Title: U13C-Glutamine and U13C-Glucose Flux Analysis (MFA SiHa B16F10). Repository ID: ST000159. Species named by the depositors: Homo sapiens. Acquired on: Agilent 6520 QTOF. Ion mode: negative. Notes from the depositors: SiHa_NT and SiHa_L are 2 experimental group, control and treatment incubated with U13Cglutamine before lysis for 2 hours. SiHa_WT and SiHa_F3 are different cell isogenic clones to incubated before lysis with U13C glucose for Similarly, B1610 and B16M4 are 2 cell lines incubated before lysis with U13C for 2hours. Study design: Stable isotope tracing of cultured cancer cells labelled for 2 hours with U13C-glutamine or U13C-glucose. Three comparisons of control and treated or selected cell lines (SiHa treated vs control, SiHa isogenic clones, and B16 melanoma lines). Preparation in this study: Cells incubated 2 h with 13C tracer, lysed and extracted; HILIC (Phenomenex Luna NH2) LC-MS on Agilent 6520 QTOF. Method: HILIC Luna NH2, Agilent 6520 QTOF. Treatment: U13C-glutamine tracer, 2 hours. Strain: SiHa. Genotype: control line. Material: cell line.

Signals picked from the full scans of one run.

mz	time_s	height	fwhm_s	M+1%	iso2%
623.823	1359	1.4e3	78	-	-
598.820	1359	1.0e3	24	-	-
198.953	1360	1.3e3	20	-	-
358.880	1361	1.6e3	70	-	-
311.092	1361	1.6e3	35	-	-
614.767	1361	1.0e3	6	-	-
208.934	1362	1.7e3	35	-	-
272.091	1362	1.1e3	27	-	-
778.780	1362	9.8e2	8	-	-
273.882	1364	1.4e3	65	-	-
432.831	1366	1.9e3	137	45	-
332.875	1366	1.7e3	17	-	-
699.790	1366	1.4e3	55	-	-
392.846	1366	1.0e3	24	-	-
356.848	1367	1.2e3	30	-	-
390.862	1367	1.1e3	21	-	-
698.755	1367	1.0e3	10	-	-
176.981	1368	1.4e3	10	-	-
595.795	1369	2.0e3	16	-	-
233.044	1369	1.7e3	14	-	-
672.753	1369	1.3e3	89	-	-
434.836	1369	1.1e3	21	-	-
416.268	1369	1.1e3	52	-	-
376.854	1369	9.8e2	18	-	-
699.797	1372	1.5e3	18	-	-
595.803	1375	1.8e3	20	-	-
276.927	1375	1.6e3	44	-	-
543.849	1375	1.2e3	152	-	-
484.880	1375	1.1e3	61	-	-
614.778	1376	1.0e3	15	-	-
150.942	1377	1.3e3	51	-	-
983.008	1377	1.2e3	14	-	-
698.763	1377	1.1e3	9	-	-
314.882	1378	2.1e3	42	-	-
255.233	1378	1.1e3	27	-	-
285.047	1379	1.8e3	70	-	-
311.091	1379	1.3e3	44	-	-
272.089	1379	1.2e3	58	-	-
348.857	1380	2.4e3	232	-	-
195.910	1380	1.6e3	7	-	-
390.814	1381	1.4e3	18	-	-
621.824	1382	2.1e3	266	-	-
320.886	1382	1.7e3	59	-	-
450.795	1382	1.0e3	14	-	-
544.846	1383	1.8e3	68	-	-
551.812	1384	1.8e3	19	-	-
285.096	1384	1.4e3	52	-	-
562.830	1384	1.2e3	51	-	-
308.835	1384	1.1e3	8	-	-
198.954	1385	1.3e3	22	-	-
196.993	1386	1.4e3	59	-	-
350.859	1387	1.8e3	47	-	-
672.746	1388	1.3e3	7	-	-
317.891	1389	2.0e3	141	-	-
332.881	1389	1.8e3	52	-	-
624.819	1391	1.2e3	177	-	-
195.907	1392	1.6e3	25	-	-
562.840	1392	1.2e3	10	-	-
216.916	1392	1.0e3	26	-	-
275.106	1393	1.6e3	76	-	-
285.045	1394	1.5e3	6	-	-
622.822	1395	3.0e3	271	-	-
271.880	1395	1.4e3	67	-	-
503.839	1395	1.0e3	34	-	-
340.894	1396	1.7e3	193	-	-
762.765	1396	1.3e3	70	67	-
512.800	1396	1.1e3	31	-	-
726.788	1396	1.1e3	68	-	-
319.888	1397	1.9e3	123	-	-
362.897	1397	1.5e3	202	-	-
175.955	1397	1.1e3	20	-	-
604.812	1398	1.3e3	265	-	-
355.854	1398	1.1e3	56	-	-
313.898	1399	1.1e3	64	-	-
613.785	1400	1.4e3	146	-	-
390.815	1400	1.4e3	6	-	-
603.814	1400	1.1e3	118	-	-
358.879	1401	2.0e3	105	-	-
551.814	1401	1.7e3	25	-	-
177.039	1401	1.3e3	66	-	-
408.828	1404	1.9e3	79	-	-
175.957	1404	1.4e3	64	-	-
285.098	1404	1.1e3	7	-	-
438.885	1404	1.1e3	34	-	-
312.837	1405	1.3e3	12	-	-
641.782	1405	1.1e3	45	-	-
550.769	1406	1.6e3	14	-	-
422.862	1406	1.3e3	80	-	-
192.070	1407	1.1e3	89	-	-
942.711	1407	1.0e3	10	-	-
408.823	1408	2.0e3	9	-	-
381.903	1408	1.7e3	18	-	-
623.822	1408	1.6e3	215	-	-
208.935	1408	1.3e3	49	-	-
376.855	1408	1.0e3	21	-	-
516.819	1409	1.8e3	22	-	-
356.995	1410	1.7e3	204	-	-
332.874	1410	1.7e3	7	-	-
356.850	1410	1.4e3	15	-	-
598.822	1410	1.3e3	44	-	-
